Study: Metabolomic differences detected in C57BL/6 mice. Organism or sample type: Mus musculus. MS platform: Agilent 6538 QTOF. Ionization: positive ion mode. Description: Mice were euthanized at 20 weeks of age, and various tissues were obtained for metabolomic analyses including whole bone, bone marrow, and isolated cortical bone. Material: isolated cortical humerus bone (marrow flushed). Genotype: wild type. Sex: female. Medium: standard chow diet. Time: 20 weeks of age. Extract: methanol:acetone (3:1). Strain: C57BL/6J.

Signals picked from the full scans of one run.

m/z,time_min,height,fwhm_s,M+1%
538.414,7.02,2.3e4,7,34
1037.642,7.02,1.2e4,4,64
576.275,7.02,1.1e4,8,-
494.319,7.04,4.6e4,7,28
536.399,7.04,2.8e4,5,-
1027.691,7.06,1.9e4,7,46
516.301,7.06,1.5e4,7,26
510.383,7.09,4.8e5,7,27
532.363,7.09,1.4e5,10,27
1025.679,7.09,2.7e4,5,60
556.363,7.09,2.0e4,7,29
548.337,7.09,1.9e4,5,-
1003.699,7.09,1.2e4,5,56
508.366,7.11,1.6e6,5,28
530.351,7.11,3.9e5,5,29
1037.714,7.11,5.4e4,5,62
282.651,7.11,2.7e4,5,26
468.303,7.11,2.6e4,5,30
1015.732,7.11,2.5e4,4,56
281.646,7.11,2.5e4,7,33
1011.704,7.13,7.9e4,7,56
312.021,7.13,3.8e4,18,-
989.714,7.13,3.7e4,7,59
1035.699,7.13,1.3e4,5,60
482.353,7.15,2.9e6,7,-
504.336,7.15,6.1e5,7,26
506.353,7.15,2.8e5,7,28
985.689,7.15,1.4e5,5,54
104.104,7.15,8.6e4,23,7
963.703,7.15,6.7e4,5,57
528.334,7.15,6.5e4,7,-
520.307,7.15,6.5e4,5,40
269.637,7.15,3.3e4,7,24
1009.683,7.15,3.0e4,5,58
572.325,7.15,1.6e4,11,-
494.349,7.15,1.6e4,4,-
509.818,7.15,1.6e4,5,-
252.666,7.15,1.5e4,7,-
582.277,7.15,1.3e4,8,-
510.815,7.15,1.1e4,7,-
484.364,7.18,1.1e5,7,-
480.338,7.18,4.3e4,7,30
268.638,7.18,4.2e4,8,27
701.449,7.18,3.2e4,5,43
154.129,7.18,1.6e4,15,-
270.637,7.18,1.2e4,7,-
502.323,7.18,1.1e4,8,27
485.359,7.18,1.1e4,10,-
417.216,7.20,2.9e4,8,24
468.341,7.20,2.3e4,5,27
198.121,7.20,1.4e4,18,-
220.100,7.25,3.7e4,16,11
454.320,7.25,2.0e4,5,27
236.076,7.25,1.2e4,15,-
124.963,7.27,2.3e4,163,8
131.927,7.31,1.8e4,136,-
126.961,7.38,1.1e4,98,-
105.951,7.54,1.3e4,210,-
175.118,7.59,1.4e4,22,-
110.067,7.75,1.2e5,64,-
156.074,7.86,2.6e4,60,-
241.125,7.88,1.9e4,54,-
130.084,7.90,1.6e4,49,-
170.087,7.90,1.1e4,50,-
109.073,7.95,2.4e4,59,-
136.927,8.09,4.4e4,292,-
138.101,8.18,2.8e4,46,-
118.919,8.31,3.8e4,328,-
109.940,8.72,6.4e4,297,-
101.948,8.74,5.0e4,825,-
113.961,8.99,1.2e4,217,-
138.101,9.06,2.5e4,114,-
104.104,9.24,1.6e5,10,5
258.107,9.24,7.1e4,10,10
280.090,9.24,4.6e4,8,12
184.070,9.24,1.3e4,8,-
221.015,9.24,1.1e4,10,-
138.097,9.36,2.2e4,10,-
138.097,9.92,1.9e4,8,-
138.101,11.06,1.4e4,12,-
100.953,11.11,1.2e4,124,-
185.095,11.15,1.6e4,10,21
138.101,11.88,1.3e4,116,12
124.086,15.12,8.9e4,135,-
113.006,17.53,1.2e4,140,-
106.001,18.44,6.9e4,422,-
124.082,18.87,2.1e4,26,-
104.005,19.03,3.4e4,285,-
131.999,19.05,2.3e4,292,-
109.940,19.16,1.1e5,198,5
112.954,19.19,1.3e4,168,-
113.961,19.23,1.8e4,187,-
122.961,19.30,1.3e5,202,-
141.953,19.37,1.2e4,142,-
100.953,20.32,1.3e4,184,-
164.925,21.93,1.7e4,34,-
107.965,22.07,3.8e4,29,-
124.082,22.21,1.6e6,34,8
152.115,22.21,2.8e4,30,12
138.101,22.23,2.1e5,33,9
